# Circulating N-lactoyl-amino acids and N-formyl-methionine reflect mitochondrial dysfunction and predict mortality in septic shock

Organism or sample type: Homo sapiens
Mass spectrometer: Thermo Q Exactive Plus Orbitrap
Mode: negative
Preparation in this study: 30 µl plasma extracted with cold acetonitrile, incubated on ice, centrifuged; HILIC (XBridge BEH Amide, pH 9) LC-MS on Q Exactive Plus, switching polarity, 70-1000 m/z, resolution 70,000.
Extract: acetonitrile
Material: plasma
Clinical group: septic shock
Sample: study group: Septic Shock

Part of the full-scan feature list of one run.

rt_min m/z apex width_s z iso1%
4.46 114.056 7.0e4 19 - -
4.46 74.962 6.3e4 25 - -
4.46 119.947 5.7e4 8 - -
4.48 277.074 1.0e6 5 - -
4.48 186.046 4.8e5 6 - -
4.48 363.081 4.7e5 5 - -
4.48 193.062 4.4e5 5 - -
4.48 406.045 2.9e5 7 1 13
4.48 179.021 2.2e5 6 - -
4.48 219.078 2.2e5 7 - -
4.48 180.029 1.8e5 6 - -
4.48 98.949 1.4e5 50 - -
4.48 300.084 1.3e5 6 - -
4.48 336.061 1.2e5 6 - -
4.48 238.995 1.1e5 6 - -
4.48 361.151 7.6e4 19 - -
4.48 155.057 7.3e4 6 - -
4.48 326.088 6.3e4 6 - -
4.48 359.099 5.3e4 6 - -
4.48 172.958 5.3e4 13 - -
4.48 168.041 4.5e4 5 - -
4.50 218.020 3.4e5 6 - -
4.50 349.017 2.6e5 7 - -
4.50 315.073 2.2e5 7 - -
4.50 152.996 2.0e5 5 - -
4.50 320.116 1.9e5 5 - -
4.50 342.106 1.3e5 5 - -
4.50 248.083 1.2e5 6 - -
4.50 211.098 8.9e4 10 - -
4.50 220.083 7.3e4 12 - -
4.50 251.093 7.2e4 7 - -
4.50 177.058 6.6e4 6 - -
4.50 236.971 6.3e4 5 - -
4.50 302.106 5.9e4 8 - -
4.50 261.079 5.3e4 8 - -
4.52 293.105 1.1e6 5 - -
4.52 201.054 8.1e5 6 - -
4.52 309.100 6.9e5 6 1 10
4.52 74.025 6.3e5 10 - -
4.52 282.006 5.2e5 7 - -
4.52 211.083 4.6e5 7 - -
4.52 249.079 4.5e5 7 - -
4.52 310.119 3.9e5 5 - -
4.52 231.992 3.3e5 6 - -
4.52 116.973 2.6e5 12 - -
4.52 157.051 2.6e5 8 - -
4.52 203.051 2.5e5 6 - -
4.52 292.109 2.5e5 5 - -
4.52 126.056 2.5e5 7 - -
4.52 325.131 2.3e5 6 - -
4.52 381.151 2.2e5 4 - -
4.52 252.089 2.1e5 7 - -
4.52 308.104 1.9e5 6 - -
4.52 330.083 1.7e5 7 - -
4.52 137.036 1.7e5 7 - -
4.52 197.057 1.6e5 14 - -
4.52 255.035 1.6e5 7 - -
4.52 196.038 1.4e5 5 - -
4.52 194.067 1.3e5 6 - -
4.52 312.130 1.2e5 5 - -
4.52 283.078 1.2e5 10 - -
4.52 380.137 1.1e5 8 - -
4.52 270.135 1.0e5 13 - -
4.52 317.052 1.0e5 6 - -
4.52 225.098 9.7e4 6 - -
4.52 321.100 9.6e4 15 - -
4.52 269.103 9.4e4 11 - -
4.52 250.987 8.8e4 5 - -
4.52 257.115 8.6e4 7 - -
4.52 242.065 8.6e4 5 - -
4.52 262.019 8.3e4 5 - -
4.52 243.099 6.9e4 7 - -
4.52 297.979 5.3e4 5 - -
4.52 97.030 4.7e4 27 - -
4.52 259.155 4.6e4 5 - -
4.54 102.056 6.0e5 6 - -
4.54 100.077 3.9e5 5 - -
4.54 176.057 2.2e5 7 - -
4.54 180.044 1.8e5 5 - -
4.54 235.063 1.3e5 5 - -
4.54 215.129 1.1e5 10 - -
4.54 166.048 8.1e4 5 - -
4.54 191.093 6.4e4 11 - -
4.54 339.964 6.4e4 5 - -
4.54 362.084 6.0e4 7 - -
4.54 223.020 5.4e4 12 - -
4.54 207.088 4.5e4 8 - -
4.56 279.089 1.0e6 8 1 8
4.56 142.051 8.7e5 7 1 7
4.56 215.104 6.1e5 10 - -
4.56 217.048 2.9e5 6 - -
4.56 278.093 2.7e5 8 - -
4.56 199.018 2.5e5 6 - -
4.56 150.040 1.7e5 7 - -
4.56 181.072 1.7e5 10 - -
4.56 285.062 1.6e5 8 - -
4.56 189.092 1.6e5 19 - -
4.56 185.013 1.5e5 6 - -
4.56 239.093 1.5e5 7 - -
4.56 383.168 1.4e5 6 - -
